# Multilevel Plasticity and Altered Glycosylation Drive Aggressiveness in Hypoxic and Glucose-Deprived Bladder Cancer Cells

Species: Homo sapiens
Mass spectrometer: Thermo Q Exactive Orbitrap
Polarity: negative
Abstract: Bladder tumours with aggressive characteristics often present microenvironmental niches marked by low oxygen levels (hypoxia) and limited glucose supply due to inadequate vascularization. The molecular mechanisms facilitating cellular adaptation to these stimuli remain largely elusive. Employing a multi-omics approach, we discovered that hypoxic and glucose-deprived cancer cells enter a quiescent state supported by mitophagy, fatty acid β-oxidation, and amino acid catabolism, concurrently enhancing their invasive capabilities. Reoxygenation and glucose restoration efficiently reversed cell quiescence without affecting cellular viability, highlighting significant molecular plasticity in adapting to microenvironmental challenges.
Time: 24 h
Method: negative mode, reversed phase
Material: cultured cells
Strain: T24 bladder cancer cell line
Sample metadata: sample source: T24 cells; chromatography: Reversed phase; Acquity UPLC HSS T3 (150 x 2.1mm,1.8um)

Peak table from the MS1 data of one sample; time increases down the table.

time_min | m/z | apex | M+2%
9.85 | 762.5727 | 2.8e4 | -
9.85 | 136.0509 | 2.6e4 | -
9.87 | 277.1817 | 2.0e5 | -
9.87 | 118.8988 | 4.4e4 | -
9.87 | 554.3858 | 3.2e4 | -
9.89 | 626.3503 | 1.3e5 | -
9.89 | 146.9712 | 3.6e4 | -
9.89 | 199.1339 | 2.9e4 | -
9.94 | 165.0404 | 2.9e5 | -
9.94 | 223.0286 | 1.9e5 | -
9.94 | 455.2257 | 7.9e4 | -
9.94 | 339.2162 | 6.5e4 | -
9.94 | 356.2067 | 5.4e4 | -
9.94 | 188.0168 | 2.7e4 | -
9.96 | 334.2246 | 8.9e4 | -
9.96 | 136.8978 | 6.1e4 | -
9.96 | 307.2055 | 5.8e4 | -
9.98 | 295.1898 | 1.9e5 | -
9.98 | 312.1802 | 1.6e5 | -
9.98 | 323.1906 | 1.2e5 | -
9.98 | 103.0027 | 4.3e4 | -
9.98 | 144.9023 | 4.2e4 | -
9.98 | 156.9773 | 2.8e4 | -
10.05 | 366.9856 | 1.1e5 | -
10.05 | 146.9712 | 2.9e4 | -
10.08 | 602.3502 | 4.9e5 | -
10.08 | 128.9961 | 2.1e5 | -
10.08 | 575.3310 | 1.9e5 | -
10.08 | 577.3277 | 7.0e4 | -
10.08 | 125.8993 | 5.3e4 | -
10.08 | 112.9721 | 4.0e4 | -
10.08 | 299.2600 | 3.1e4 | -
10.10 | 134.8774 | 3.6e4 | -
10.10 | 369.8790 | 3.5e4 | -
10.10 | 230.0449 | 3.0e4 | -
10.12 | 395.2216 | 3.1e5 | -
10.12 | 511.2302 | 2.5e5 | -
10.12 | 160.9350 | 2.0e5 | -
10.12 | 136.8978 | 8.7e4 | -
10.14 | 106.9940 | 2.7e4 | -
10.17 | 230.1401 | 1.6e5 | -
10.19 | 338.1960 | 2.3e5 | -
10.19 | 143.0341 | 3.0e4 | -
10.21 | 297.2443 | 4.6e5 | -
10.21 | 349.2062 | 2.0e5 | -
10.21 | 321.2057 | 1.9e5 | -
10.21 | 150.0666 | 1.4e5 | -
10.21 | 299.2237 | 1.4e5 | -
10.21 | 437.2145 | 1.3e5 | -
10.21 | 360.2403 | 7.2e4 | -
10.21 | 183.0033 | 7.1e4 | -
10.23 | 718.4203 | 1.6e5 | -
10.23 | 159.9387 | 4.5e4 | -
10.23 | 183.0555 | 3.9e4 | -
10.23 | 403.2652 | 2.8e4 | -
10.26 | 365.2475 | 3.0e5 | -
10.26 | 412.3082 | 1.7e5 | -
10.26 | 125.8991 | 5.1e4 | -
10.26 | 280.9837 | 2.8e4 | -
10.26 | 138.8952 | 2.7e4 | -
10.28 | 257.9977 | 3.8e5 | -
10.28 | 885.5527 | 1.1e5 | -
10.28 | 765.5611 | 8.9e4 | -
10.28 | 720.4996 | 6.4e4 | -
10.28 | 748.5285 | 5.3e4 | -
10.28 | 134.9099 | 4.1e4 | -
10.28 | 524.9618 | 4.0e4 | -
10.28 | 116.9318 | 4.0e4 | -
10.28 | 790.5998 | 3.2e4 | -
10.28 | 146.0033 | 3.2e4 | -
10.28 | 746.5154 | 3.2e4 | -
10.28 | 173.0455 | 3.0e4 | -
10.28 | 189.0403 | 2.9e4 | -
10.28 | 127.0009 | 2.8e4 | -
10.30 | 339.2104 | 2.6e5 | -
10.30 | 307.9948 | 8.7e4 | -
10.30 | 136.8978 | 8.6e4 | -
10.30 | 747.5218 | 4.8e4 | -
10.30 | 153.0187 | 3.2e4 | -
10.30 | 116.9314 | 3.2e4 | -
10.30 | 889.5190 | 3.0e4 | -
10.32 | 590.3502 | 1.6e5 | -
10.32 | 788.5243 | 4.7e4 | -
10.32 | 116.9335 | 3.1e4 | -
10.32 | 791.5234 | 3.0e4 | -
10.35 | 273.0211 | 8.2e4 | -
10.35 | 178.9935 | 4.2e4 | -
10.37 | 628.3659 | 3.0e5 | -
10.37 | 601.3468 | 9.0e4 | -
10.37 | 285.0088 | 5.4e4 | -
10.37 | 284.2685 | 4.7e4 | -
10.37 | 348.9749 | 4.5e4 | -
10.37 | 255.0103 | 4.4e4 | -
10.37 | 467.9846 | 2.7e4 | -
10.39 | 172.0024 | 5.9e4 | -
10.39 | 112.0143 | 3.4e4 | -
10.39 | 150.0302 | 2.9e4 | -
10.41 | 465.9878 | 3.6e4 | -
10.41 | 320.0597 | 3.4e4 | -
10.44 | 174.0362 | 2.6e5 | -
